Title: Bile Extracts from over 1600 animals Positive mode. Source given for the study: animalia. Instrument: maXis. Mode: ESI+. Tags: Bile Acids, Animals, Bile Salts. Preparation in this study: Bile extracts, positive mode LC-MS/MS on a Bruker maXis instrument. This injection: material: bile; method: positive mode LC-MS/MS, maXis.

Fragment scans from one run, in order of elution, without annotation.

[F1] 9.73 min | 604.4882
<25%: 115.0954 / 128.1414 / 149.1066 / 266.2868 / 296.3331 / 340.2620 / 362.1628 / 362.2631 / 363.2639 / 601.4526 / 601.4992 / 602.4536 / 602.5038
>25%: 604.4871

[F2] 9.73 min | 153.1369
<25%: 96.0592 / 96.0783 / 97.0718 / 111.0903 / 125.1099 / 126.0559 / 137.1053
>25%: 153.1374

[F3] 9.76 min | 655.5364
<25%: 317.1812 / 319.2350 / 341.2066 / 343.2247 / 373.2867 / 374.2807 / 399.2026 / 400.2939 / 401.3070 / 617.4478 / 653.4746 / 653.5173
>25%: 399.2969 / 655.5356

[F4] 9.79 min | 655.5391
<25%: 299.1564 / 344.2339 / 373.2774 / 374.2843 / 399.2195 / 400.3059 / 617.4188 / 617.4610 / 619.4761 / 653.4753
>25%: 343.2233 / 399.2904 / 653.5211 / 655.5355

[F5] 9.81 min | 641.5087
<25%: 283.2617 / 284.2444 / 319.2247 / 327.2246 / 328.2221 / 359.2469 / 361.1954 / 362.2767 / 370.2284 / 599.4688 / 639.4046
>25%: 361.2664 / 639.5034 / 641.5129

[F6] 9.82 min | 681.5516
<25%: 233.0707 / 318.2484 / 341.2097 / 343.2084 / 343.2336 / 399.2498 / 400.3071 / 617.4156 / 617.4476 / 678.4725 / 678.5839 / 679.5557
>25%: 399.3017 / 681.5507

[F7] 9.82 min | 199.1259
<25%: 112.0792 / 119.0156 / 123.0341 / 153.0487 / 157.0050 / 166.9745 / 169.0531 / 169.0796 / 170.0883 / 173.0422 / 182.1155 / 183.1113 / 183.1464
>25%: 181.1151

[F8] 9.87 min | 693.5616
<25%: 115.0349 / 266.2820 / 325.2171 / 353.2632 / 355.2740 / 383.2190 / 559.4821 / 601.4922 / 602.5377 / 690.5292 / 690.5638 / 691.4947 / 691.5340
>25%: 693.5631

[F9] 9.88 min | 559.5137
<25%: 248.2108 / 277.1782 / 294.9301 / 416.3765 / 417.3907 / 515.3145 / 517.4772 / 541.4713 / 542.4873 / 556.4489 / 557.4151 / 557.4790
>25%: 540.4775 / 559.5093

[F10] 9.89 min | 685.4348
<25%: 615.5049
>25%: 685.4341

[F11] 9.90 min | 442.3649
<25%: 176.0252 / 177.0474 / 177.0756 / 273.1018 / 342.3080 / 380.4218 / 427.2111
>25%: 176.0716 / 442.3703

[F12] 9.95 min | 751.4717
<25%: 158.9648 / 495.3462 / 615.2567 / 615.3817 / 616.2908 / 616.3277 / 616.3818 / 617.4974 / 618.5083 / 747.5330 / 748.5963 / 749.5925
>25%: 615.4971 / 616.5012

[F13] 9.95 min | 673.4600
<25%: 238.2475 / 645.5977 / 671.2822 / 671.5915
>25%: 391.2792 / 394.2747 / 436.3591 / 615.4922 / 616.5112 / 644.5793 / 646.5880 / 670.5173 / 670.5772 / 671.5279

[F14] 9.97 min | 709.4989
<25%: 325.2057 / 641.3405 / 643.5196 / 644.5182
>25%: 641.5108 / 642.5153

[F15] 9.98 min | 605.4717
<25%: 296.3165 / 322.3108 / 365.2684 / 366.2742 / 393.2965 / 394.3067 / 433.3283 / 462.3605 / 602.5321 / 603.4086 / 603.4451 / 603.5039
>25%: 461.3581 / 605.4739

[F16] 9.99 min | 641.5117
<25%: 109.0980 / 283.1976 / 283.2561 / 311.2755 / 311.3021 / 312.2783 / 361.1593 / 638.4752 / 638.6045 / 639.4525 / 639.4919 / 639.5245 / 639.6037
>25%: 641.5142

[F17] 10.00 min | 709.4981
<25%: 325.2141 / 327.2224 / 641.3639 / 643.5137 / 644.5184
>25%: 641.5076 / 642.5110

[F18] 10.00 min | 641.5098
<25%: 107.0861 / 187.1465 / 283.2631 / 310.2058 / 311.2670 / 311.2929 / 312.2933 / 359.2548 / 360.2690 / 638.5511 / 639.3027 / 639.4242 / 639.5251
>25%: 641.5085

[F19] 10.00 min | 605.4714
<25%: 210.1032 / 268.2942 / 322.3033 / 362.2890 / 365.2639 / 393.2690 / 393.3117 / 461.3286 / 461.3614 / 462.3317 / 462.3641 / 603.4454 / 603.5289
>25%: 605.4761

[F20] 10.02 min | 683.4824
<25%: 285.1309 / 313.2568 / 319.2194 / 359.2512 / 495.2711 / 615.2924 / 615.3792 / 617.4927 / 681.5244 / 681.5645
>25%: 615.4953 / 616.4939

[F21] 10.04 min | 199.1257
<25%: 121.0255 / 138.0516 / 153.0427 / 153.9920 / 154.1586 / 155.0310 / 160.0602 / 169.0315 / 169.0754 / 175.0379 / 182.1174
>25%: 181.1135

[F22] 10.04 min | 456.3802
<25%: 191.0861 / 223.0821
>25%: 190.0855 / 456.3806

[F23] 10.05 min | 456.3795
<25%: 148.0747 / 191.0927 / 192.0966
>25%: 190.0853 / 456.3785

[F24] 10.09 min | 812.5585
<25%: 676.3704 / 676.4173 / 678.5911 / 809.6088
>25%: 676.5803 / 677.5864

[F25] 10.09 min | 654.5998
<25%: 109.0987 / 133.0997 / 250.2430 / 281.2648 / 618.5847 / 619.5899 / 636.5228 / 651.5682
>25%: 262.2488 / 263.2391 / 280.2586 / 298.2691 / 636.5852 / 637.5963

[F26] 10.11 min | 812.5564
<25%: 676.3596 / 678.5842 / 745.5811
>25%: 676.5794 / 677.5866

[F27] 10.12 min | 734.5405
<25%: 335.2187 / 433.3045 / 479.3486 / 480.3554 / 664.5497 / 677.4911 / 678.5892 / 731.5052 / 731.5474 / 731.5890 / 732.5760 / 734.5432
>25%: 676.5792 / 677.5807

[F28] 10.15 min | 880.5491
<25%: 208.1559 / 218.9208 / 226.9062 / 677.5148 / 678.5992 / 745.5758 / 822.6475 / 877.5682 / 877.6422 / 878.6614
>25%: 158.9638 / 226.9492 / 676.5921 / 677.5903

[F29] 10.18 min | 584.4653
<25%: 115.0583 / 157.1093 / 166.0739 / 166.0904 / 215.1044 / 216.1091 / 243.0956 / 243.1326 / 283.2503 / 582.5193 / 584.4630
>25%: 114.0541 / 156.1028 / 165.0916

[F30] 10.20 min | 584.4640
<25%: 115.0541 / 157.1085 / 165.0473 / 166.0942 / 191.1128 / 205.1139 / 215.1072 / 243.1338 / 244.1408 / 498.4239 / 582.5139
>25%: 114.0541 / 156.1011 / 165.0892
